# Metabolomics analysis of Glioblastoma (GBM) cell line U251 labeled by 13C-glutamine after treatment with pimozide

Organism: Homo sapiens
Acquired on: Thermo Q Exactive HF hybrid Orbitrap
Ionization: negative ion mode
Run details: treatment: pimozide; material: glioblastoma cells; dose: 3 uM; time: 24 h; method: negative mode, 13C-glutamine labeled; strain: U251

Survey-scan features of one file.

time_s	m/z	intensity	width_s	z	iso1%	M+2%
339	389.668	4.2e5	1	1	10	95
339	250.739	3.5e5	2	-	-	-
339	285.707	3.1e5	2	-	-	-
339	287.705	2.6e5	2	-	-	-
339	220.767	2.6e5	3	-	-	-
339	199.816	2.5e5	3	-	-	-
339	239.760	1.8e5	2	-	-	-
339	329.657	1.8e5	1	-	-	-
339	343.721	8.6e5	2	1	8	-
339	222.765	6.1e5	3	-	-	-
339	224.763	4.6e5	3	-	-	-
339	255.735	2.8e5	3	-	-	-
339	349.714	2.7e5	2	-	-	-
339	305.763	2.2e5	3	-	-	-
339	331.655	2.1e5	1	-	-	-
339	243.753	1.9e5	2	-	-	-
339	197.818	1.9e5	3	-	-	-
339	252.736	2.4e5	2	-	-	-
339	302.769	2.2e5	3	-	-	-
339	248.741	1.7e5	2	-	-	-
339	257.733	7.5e5	3	-	-	-
339	261.729	2.9e5	3	-	-	-
339	259.731	7.1e5	3	-	-	-
340	227.970	9.5e5	4	-	-	-
340	225.972	9.4e5	4	-	-	-
340	267.982	2.7e5	3	1	10	105
340	211.786	2.3e5	3	-	-	-
340	215.781	3.4e5	5	-	-	-
341	213.784	4.5e5	5	-	-	-
341	176.817	3.1e5	6	-	-	-
341	178.815	5.0e5	6	-	-	-
341	180.813	2.5e5	6	-	-	-
342	193.073	4.0e5	4	-	-	-
342	245.971	2.9e5	7	-	-	-
342	287.982	2.4e5	4	1	16	-
342	116.035	4.7e5	11	-	-	-
342	98.025	2.7e5	11	-	-	-
342	131.035	2.2e5	10	-	-	-
342	144.067	2.2e5	4	-	-	-
343	171.009	1.9e5	20	-	-	-
343	129.019	1.4e6	7	1	6	-
343	276.054	3.5e5	6	1	16	19
343	303.050	2.5e5	3	1	7	-
343	277.038	1.8e5	6	-	-	-
344	134.036	3.0e5	6	-	-	-
344	279.033	1.7e5	6	-	-	-
345	171.831	4.2e5	5	-	-	-
345	169.834	7.9e5	5	-	-	-
345	94.981	7.5e5	4	-	-	-
345	167.837	6.1e5	5	-	-	-
346	317.830	5.8e5	4	1	13	24
346	158.020	4.0e5	5	-	-	-
346	159.023	1.5e6	5	-	-	-
346	111.020	1.2e6	5	1	6	10
346	315.833	7.3e5	4	-	-	-
347	114.030	9.0e5	5	-	-	-
347	270.910	2.4e5	8	1	9	64
348	299.021	1.7e5	5	-	-	-
348	267.016	2.1e5	3	-	-	-
349	130.051	6.8e5	3	-	-	-
349	266.089	2.1e5	3	-	-	-
349	305.045	1.8e5	3	-	-	-
349	232.059	1.1e6	3	-	-	-
349	187.072	9.7e5	4	1	9	-
349	244.005	8.9e5	3	-	-	-
349	189.039	6.5e5	4	-	-	-
349	167.018	6.5e5	5	-	-	-
349	262.962	4.2e5	3	-	-	-
349	246.001	3.4e5	3	-	-	-
349	228.980	3.1e5	10	-	-	-
349	177.041	2.6e5	7	-	-	-
349	226.985	1.6e6	4	-	-	-
349	147.044	8.5e5	2	-	-	-
349	260.059	5.1e5	3	1	16	-
349	302.966	4.1e5	3	1	21	64
349	222.030	2.6e5	3	-	-	-
349	217.083	1.9e5	2	-	-	-
349	191.020	1.8e6	3	1	9	-
349	269.054	1.0e6	2	1	9	33
349	176.056	9.9e5	3	1	7	-
349	260.965	8.4e5	3	1	12	-
349	324.913	7.4e5	3	1	14	77
349	162.023	6.7e5	10	-	-	-
349	193.026	6.2e5	3	1	12	26
349	159.030	5.7e5	10	-	-	-
349	207.049	3.3e5	3	-	-	-
349	210.931	3.0e5	3	-	-	-
349	195.013	1.9e5	5	-	-	-
349	227.985	1.8e5	4	-	-	-
349	137.892	1.8e5	4	-	-	-
349	210.077	1.8e5	3	-	-	-
349	154.869	3.3e5	5	-	-	-
349	328.906	1.7e5	2	-	-	-
349	157.863	3.4e5	8	-	-	-
349	132.900	2.4e5	4	-	-	-
349	156.866	2.3e5	3	-	-	-
351	235.072	2.1e5	3	-	-	-
351	152.002	2.0e5	7	-	-	-
351	207.077	1.7e5	2	-	-	-
352	329.856	1.7e5	4	-	-	-
352	179.841	6.6e5	4	-	-	-
352	181.838	5.7e5	4	-	-	-
352	221.842	5.2e5	4	-	-	-
352	258.818	1.2e6	5	-	-	-
352	174.840	1.1e6	3	-	-	-
352	172.843	1.1e6	3	-	-	-
352	198.808	1.0e6	4	-	-	-
352	196.811	7.4e5	4	-	-	-
352	260.815	4.1e5	4	-	-	-
352	203.799	3.5e5	4	-	-	-
352	234.850	3.1e5	3	-	-	-
352	327.859	1.8e5	4	-	-	-
352	253.827	1.0e6	5	-	-	-
352	183.834	1.7e5	3	-	-	-
352	207.836	1.7e5	3	-	-	-
352	205.840	1.7e5	3	-	-	-
353	169.834	5.7e5	3	-	-	-
353	256.822	1.2e6	4	-	-	-
353	157.037	9.9e5	3	1	3	-
353	261.812	8.8e5	4	1	7	-
353	232.854	4.0e5	4	-	-	-
353	315.833	3.7e5	4	-	-	-
353	176.837	3.6e5	3	1	9	8
353	171.832	3.2e5	3	-	-	-
353	177.845	1.9e5	4	-	-	-
353	219.845	7.7e5	5	-	-	-
353	167.837	4.6e5	3	-	-	-
353	317.830	3.2e5	4	1	8	41
354	219.078	3.2e5	10	-	-	-
355	189.039	8.0e5	4	-	-	-
355	176.056	6.1e5	4	-	-	-
355	92.928	3.9e5	9	-	-	-
355	243.062	6.7e5	3	1	12	-
355	292.925	5.8e5	3	1	10	31
355	193.017	5.6e5	60	-	-	-
355	244.005	4.4e5	4	-	-	-
355	210.024	2.8e5	4	-	-	-
356	208.934	7.9e5	3	-	-	-
356	302.966	5.6e5	3	1	18	46
356	262.962	4.1e5	5	-	-	-
356	210.931	4.1e5	3	-	-	-
356	276.017	2.5e5	3	-	-	-
356	198.075	6.8e5	3	1	8	-
356	290.928	5.9e5	3	-	-	-
356	267.016	3.0e5	4	-	-	-
356	94.925	2.8e5	9	-	-	-
356	226.075	3.4e5	3	-	-	-
357	167.018	7.9e5	12	-	-	-
357	178.054	6.7e5	8	-	-	-
357	187.043	5.4e5	51	-	-	-
357	207.049	4.9e5	4	-	-	-
357	177.051	2.3e5	7	-	-	-
357	215.032	2.2e5	4	-	-	-
357	233.048	2.0e5	60	-	-	-
357	114.020	1.9e5	7	-	-	-
357	273.965	1.8e5	7	-	-	-
358	172.843	1.8e5	3	-	-	-
359	201.802	1.2e6	4	-	-	-
359	193.815	6.2e5	4	-	-	-
359	98.972	3.4e5	42	-	-	-
359	253.827	8.6e5	5	-	-	-
359	155.002	2.9e5	48	-	-	-
359	196.811	2.1e5	4	-	-	-
359	174.839	1.9e5	3	-	-	-
359	169.834	3.4e5	3	-	-	-
359	260.815	3.2e5	5	-	-	-
359	336.879	2.9e5	4	-	-	-
359	256.822	1.1e6	5	-	-	-
359	144.923	7.1e5	6	-	-	-
359	127.001	5.8e5	56	-	-	-
359	232.854	2.6e5	4	-	-	-
359	128.960	2.6e5	59	-	-	-
359	258.818	9.9e5	5	-	-	-
359	219.845	7.0e5	4	-	-	-
359	221.842	4.6e5	4	-	-	-
359	334.882	3.0e5	4	-	-	-
359	167.837	2.7e5	3	-	-	-
359	171.832	1.9e5	3	-	-	-
359	261.812	6.5e5	4	1	7	-
359	315.833	5.4e5	4	1	15	80
359	179.841	2.3e5	3	-	-	-
359	234.851	1.9e5	3	-	-	-
359	181.838	1.7e5	3	-	-	-
360	171.010	1.8e5	6	-	-	-
360	118.924	1.9e5	5	-	-	-
360	193.037	1.9e5	10	-	-	-
361	271.069	5.0e5	3	1	15	-
361	299.070	2.9e5	3	1	16	-
361	228.980	3.6e5	12	-	-	-
361	114.056	1.8e5	10	-	-	-
362	162.077	1.9e5	5	-	-	-
362	157.025	1.9e5	6	-	-	-
362	169.014	2.6e5	10	-	-	-
362	166.051	2.1e5	9	-	-	-
363	231.931	1.5e6	12	-	-	-
363	209.045	2.8e5	10	-	-	-
363	187.942	2.7e5	12	-	-	-
363	137.987	2.1e5	7	-	-	-
363	165.019	3.8e5	11	-	-	-
363	142.982	2.9e5	41	-	-	-
363	227.985	2.1e5	6	-	-	-
363	232.932	2.0e5	11	-	-	-
363	195.013	2.4e5	6	-	-	-
363	304.962	2.3e5	5	-	-	-
364	226.985	1.8e6	6	-	-	-
364	189.039	8.4e5	4	1	10	-
364	198.075	7.9e5	3	1	7	-
364	302.966	4.0e5	4	-	-	-
364	105.019	3.6e5	7	-	-	-
364	226.075	3.4e5	3	1	6	7
364	115.040	3.1e5	17	-	-	-
364	267.016	2.9e5	3	1	19	-
364	276.017	2.0e5	3	-	-	-
364	207.049	4.5e5	4	1	5	-
364	271.051	3.8e5	3	-	-	-
364	233.077	1.9e5	3	-	-	-
364	140.986	1.8e6	61	-	-	-
364	292.925	3.6e5	3	-	-	-
364	269.054	1.2e6	3	1	8	-
364	290.928	4.1e5	3	-	-	-
366	258.818	9.1e5	4	-	-	-
366	261.892	1.9e5	2	-	-	-
366	260.815	3.3e5	4	-	-	-
367	232.854	1.8e5	3	-	-	-
367	266.088	2.6e5	3	-	-	-
368	151.061	4.5e5	6	-	-	-
368	182.871	1.9e5	4	-	-	-
368	179.841	1.2e6	7	-	-	-
368	183.834	3.5e5	6	-	-	-
369	181.838	1.0e6	6	-	-	-
369	132.012	1.2e6	4	-	-	-
369	104.954	1.9e5	5	-	-	-
369	218.086	1.7e5	2	-	-	-
369	202.802	3.3e5	8	-	-	-
369	72.993	1.7e5	2	-	-	-
370	197.067	2.9e5	4	-	-	-
370	188.041	1.7e5	3	-	-	-
370	207.836	7.2e5	6	-	-	-
370	222.100	3.1e5	5	-	-	-
371	601.152	3.4e5	2	-	-	-
371	200.805	1.3e6	11	-	-	-
371	125.873	2.5e5	5	-	-	-
371	209.834	2.3e5	5	-	-	-
371	203.799	1.0e6	10	-	-	-
371	189.035	9.7e5	5	-	-	-
371	184.020	5.5e5	4	-	-	-
371	344.993	1.7e5	3	-	-	-
371	134.865	1.2e6	24	-	-	-
371	119.017	7.6e5	7	-	-	-
371	135.021	1.6e6	8	-	-	-
371	115.004	7.2e5	8	-	-	-
371	228.981	3.0e5	4	-	-	-
371	283.087	2.5e5	3	-	-	-
371	165.019	2.2e5	4	-	-	-
372	205.840	7.9e5	5	-	-	-
372	186.017	2.8e5	3	-	-	-
372	178.054	2.1e5	4	-	-	-
372	244.995	3.0e5	3	-	-	-
372	264.959	2.0e5	1	-	-	-
372	193.026	7.3e5	6	-	-	-
372	338.943	4.6e5	3	1	17	42
372	227.985	4.4e5	4	-	-	-
372	263.962	2.0e5	2	-	-	-
372	177.845	2.3e5	9	-	-	-
372	195.033	1.9e5	4	-	-	-
372	176.837	1.5e6	11	-	-	-
372	118.014	2.4e5	4	-	-	-
372	197.999	1.7e5	2	-	-	-
373	267.016	3.7e5	4	-	-	-
373	130.051	3.0e5	6	-	-	-
373	170.833	1.7e5	2	-	-	-
373	169.834	6.6e5	7	-	-	-
373	173.843	5.4e5	11	-	-	-
373	247.094	3.2e5	3	-	-	-
373	354.998	2.3e5	2	-	-	-
373	204.089	2.2e5	2	-	-	-
373	158.046	1.7e5	3	-	-	-
373	175.840	4.9e5	10	-	-	-
373	178.834	2.4e5	4	-	-	-
373	356.994	2.3e5	3	-	-	-
373	309.112	8.6e5	3	-	-	-
373	192.024	2.3e5	4	-	-	-
374	170.848	2.8e5	8	-	-	-
374	168.991	2.0e5	6	-	-	-
374	328.045	3.1e5	4	-	-	-
375	160.062	2.2e5	5	-	-	-
375	612.148	1.9e5	10	-	-	-
375	239.044	2.8e5	7	-	-	-
375	131.036	2.1e5	3	-	-	-
375	144.030	1.4e6	10	1	8	-
375	203.067	1.4e6	8	-	-	-
375	126.020	5.7e5	10	-	-	-
375	234.850	2.2e5	5	-	-	-
376	173.057	3.7e5	7	-	-	-
376	621.179	3.5e5	20	-	-	-
376	157.077	2.9e5	3	-	-	-
376	235.072	2.0e5	3	-	-	-
377	255.054	3.4e5	3	-	-	-
377	261.812	7.6e5	11	-	-	-
377	219.845	7.9e5	12	-	-	-
377	358.145	3.2e5	2	1	13	-
377	232.853	2.6e5	8	-	-	-
377	258.818	1.2e6	11	-	-	-
377	256.822	1.3e6	11	-	-	-
378	260.815	4.1e5	10	-	-	-
378	253.826	1.1e6	11	-	-	-
378	221.842	5.7e5	11	-	-	-
379	168.078	4.4e5	2	-	-	-
379	221.093	1.8e5	3	-	-	-
379	223.020	1.9e5	8	-	-	-
379	616.162	8.7e5	19	1	24	-
379	611.145	6.7e5	22	-	-	-
379	168.833	1.9e5	3	-	-	-
379	307.576	1.7e5	1	-	-	-
380	196.074	1.3e6	2	1	5	37
380	146.082	7.3e5	2	-	-	-
381	267.016	4.5e5	5	-	-	-
381	246.937	3.9e5	11	-	-	-
381	187.109	3.8e5	4	-	-	-
381	302.993	2.6e5	3	-	-	-
381	167.020	1.0e6	3	-	-	-
381	96.969	6.0e5	13	-	-	-
381	220.065	3.1e5	3	-	-	-
381	209.066	2.6e5	2	-	-	-
381	207.043	2.4e5	2	-	-	-
381	166.051	7.2e5	2	-	-	-
381	245.077	8.4e5	3	-	-	-
381	165.034	5.8e5	3	-	-	-
381	138.056	4.0e5	2	-	-	-
381	356.994	2.7e5	5	-	-	-
381	333.799	5.1e5	6	-	-	-
381	299.819	2.9e5	5	-	-	-
381	122.061	2.7e5	1	-	-	-
382	150.023	8.1e5	3	-	-	-
382	297.822	3.8e5	4	-	-	-
382	146.046	1.8e5	2	-	-	-
382	344.994	3.3e5	4	-	-	-
382	151.874	3.6e5	19	-	-	-
382	231.931	1.7e5	2	-	-	-
382	320.977	3.2e5	3	-	-	-
382	276.913	3.0e5	2	-	-	-
382	289.907	5.0e5	6	-	-	-
382	284.956	4.2e5	8	-	-	-
382	414.964	2.5e5	4	-	-	-
383	178.073	7.4e5	5	-	-	-
383	234.920	6.4e5	11	-	-	-
383	249.110	5.2e5	3	-	-	-
383	287.911	5.0e5	6	-	-	-
383	278.910	2.9e5	2	-	-	-
383	443.169	1.7e5	2	-	-	-
383	162.023	1.2e6	8	-	-	-
383	290.904	1.1e6	10	-	-	-
383	362.933	9.6e5	4	-	-	-
383	335.796	5.5e5	5	-	-	-
383	366.885	5.4e5	5	1	16	55
383	232.924	5.3e5	6	-	-	-
383	339.943	3.2e5	3	-	-	-
383	364.889	2.7e5	7	-	-	-
383	337.793	2.6e5	3	-	-	-
383	364.929	2.4e5	4	-	-	-
383	179.056	2.4e5	3	-	-	-
383	617.165	2.0e5	2	-	-	-
383	330.919	1.9e5	3	-	-	-
383	128.999	1.9e5	2	-	-	-
383	342.998	2.9e5	4	-	-	-
383	266.127	2.2e5	2	-	-	-
383	312.909	1.7e5	1	-	-	-
384	243.000	2.4e5	9	-	-	-
384	132.946	3.0e5	13	-	-	-
384	218.033	2.6e5	5	-	-	-
384	360.141	1.7e5	1	-	-	-
384	275.053	1.3e6	6	-	-	-
384	227.985	6.4e5	9	-	-	-
384	320.062	1.8e5	1	-	-	-
384	354.998	3.3e5	9	-	-	-
385	222.044	2.0e5	4	-	-	-
385	316.082	8.0e5	2	-	-	-
385	318.079	2.9e5	2	-	-	-
385	197.999	3.2e5	7	-	-	-
385	277.050	4.7e5	6	-	-	-
385	129.019	2.7e5	1	-	-	-
385	324.914	1.9e5	2	-	-	-
385	238.039	2.1e5	3	-	-	-
385	215.877	1.9e5	3	-	-	-
385	156.866	4.8e5	20	-	-	-
385	167.837	4.7e5	17	-	-	-
385	380.972	2.6e5	7	-	-	-
385	190.018	2.4e5	4	-	-	-
385	274.897	1.9e5	1	-	-	-
385	157.863	8.2e5	19	-	-	-
385	305.018	5.4e5	3	-	-	-
385	244.996	4.2e5	9	-	-	-
385	260.062	3.4e5	3	-	-	-
385	214.924	2.6e5	9	-	-	-
385	127.870	2.4e5	3	-	-	-
386	228.980	4.5e5	9	-	-	-
386	231.931	3.7e5	3	-	-	-
386	130.957	1.4e6	8	-	-	-
386	154.869	7.6e5	20	-	-	-
386	229.013	1.8e5	2	-	-	-
